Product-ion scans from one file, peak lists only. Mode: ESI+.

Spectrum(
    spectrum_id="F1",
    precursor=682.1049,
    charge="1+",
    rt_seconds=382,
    msms=[(101.061, 58), (102.069, 66), (124.082, 38), (131.091, 37), (133.089, 100), (265.859, 43), (326.868, 40), (336.880, 51), (342.878, 57), (365.429, 41), (406.934, 41), (442.283, 41), (478.312, 52), (521.849, 38)]
)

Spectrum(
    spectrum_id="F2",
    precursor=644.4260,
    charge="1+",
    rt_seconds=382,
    msms=[(102.066, 26), (102.069, 100), (124.084, 42), (133.087, 94), (133.089, 73), (183.110, 26), (351.737, 27), (363.914, 25), (378.707, 37), (620.708, 27), (638.080, 38), (638.415, 33), (639.737, 30), (644.430, 37)]
)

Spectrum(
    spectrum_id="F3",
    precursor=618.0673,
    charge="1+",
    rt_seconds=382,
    msms=[(102.068, 53), (103.076, 45), (117.093, 36), (133.087, 47), (133.089, 100), (177.111, 42), (177.115, 61), (323.858, 45), (611.056, 38), (611.709, 38), (616.047, 38), (616.384, 38), (616.392, 90), (616.396, 67)]
)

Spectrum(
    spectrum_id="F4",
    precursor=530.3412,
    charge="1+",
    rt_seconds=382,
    msms=[(102.069, 94), (102.073, 48), (124.082, 98), (131.091, 52), (133.089, 100), (133.091, 51), (146.093, 55), (146.095, 99), (177.113, 81), (177.117, 71), (226.155, 60), (243.165, 48), (300.191, 50), (331.708, 50)]
)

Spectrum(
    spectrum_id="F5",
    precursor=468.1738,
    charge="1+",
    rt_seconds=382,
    msms=[(120.084, 29), (133.085, 36), (352.069, 37), (368.086, 65), (368.089, 100), (368.095, 92), (369.075, 32), (369.097, 79), (369.100, 34), (369.103, 87), (427.157, 31), (437.153, 46), (437.163, 46), (456.287, 31)]
)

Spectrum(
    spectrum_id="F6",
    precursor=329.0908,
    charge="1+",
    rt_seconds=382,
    msms=[(96.083, 15), (101.045, 13), (120.059, 20), (128.051, 100), (128.053, 32), (197.056, 16), (261.085, 16), (268.845, 16), (271.021, 20), (294.138, 17), (301.095, 43), (301.100, 30), (301.103, 20), (329.094, 60)]
)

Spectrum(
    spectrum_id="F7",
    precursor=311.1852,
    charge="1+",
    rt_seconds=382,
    msms=[(127.078, 11), (136.088, 11), (204.844, 13), (209.119, 21), (209.121, 54), (210.123, 17), (237.114, 100), (238.115, 11), (238.120, 18), (255.124, 34), (259.209, 10), (265.184, 31), (293.174, 14), (311.184, 18)]
)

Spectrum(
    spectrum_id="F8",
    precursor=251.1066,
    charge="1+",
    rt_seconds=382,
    msms=[(103.055, 7), (104.062, 10), (104.064, 43), (104.107, 15), (132.055, 12), (133.063, 9), (165.070, 8), (208.016, 7), (223.111, 19), (223.113, 100), (223.116, 52), (224.115, 16), (224.118, 8), (224.120, 18)]
)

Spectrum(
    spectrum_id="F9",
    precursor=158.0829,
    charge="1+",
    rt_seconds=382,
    msms=[(106.067, 22), (115.055, 19), (130.067, 18), (130.069, 17), (130.082, 15), (155.063, 16), (158.086, 100)]
)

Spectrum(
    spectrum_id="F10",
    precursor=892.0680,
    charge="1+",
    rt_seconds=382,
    msms=[(99.046, 43), (102.068, 27), (103.075, 36), (109.076, 25), (113.060, 28), (115.077, 43), (128.081, 41), (133.087, 100), (146.095, 36), (146.099, 37), (151.086, 28), (175.137, 31), (720.858, 24), (882.066, 37)]
)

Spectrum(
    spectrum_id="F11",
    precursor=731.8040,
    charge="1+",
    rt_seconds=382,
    msms=[(101.061, 39), (102.071, 30), (109.078, 33), (113.062, 30), (124.089, 34), (131.089, 35), (131.091, 57), (133.080, 36), (133.085, 40), (133.087, 100), (133.089, 58), (412.939, 33), (432.290, 33), (731.807, 52)]
)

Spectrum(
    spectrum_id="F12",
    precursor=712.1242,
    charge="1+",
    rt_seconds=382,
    msms=[(102.069, 73), (109.075, 63), (124.084, 81), (131.091, 54), (133.087, 67), (133.091, 59), (134.092, 53), (232.135, 48), (308.702, 57), (324.891, 52), (355.248, 52), (383.256, 100), (398.262, 62), (574.040, 53)]
)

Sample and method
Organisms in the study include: Penicillium atramentosum, Vibrio cholerae O1 biovar El Tor
MS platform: timsTOF fleX
Preparation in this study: LC-TIMS-MS/MS and MALDI-TIMS-qTOF imaging on a timsTOF fleX; samples at 1 mg/mL in methanol.
Method: timsTOF fleX
Title: TIMSCONVERT Raw Data LC-TIMS-MS/MS MALDI-TIMS-qTOF-DD MAALDI-TIMS-qTOF-IMS
Repository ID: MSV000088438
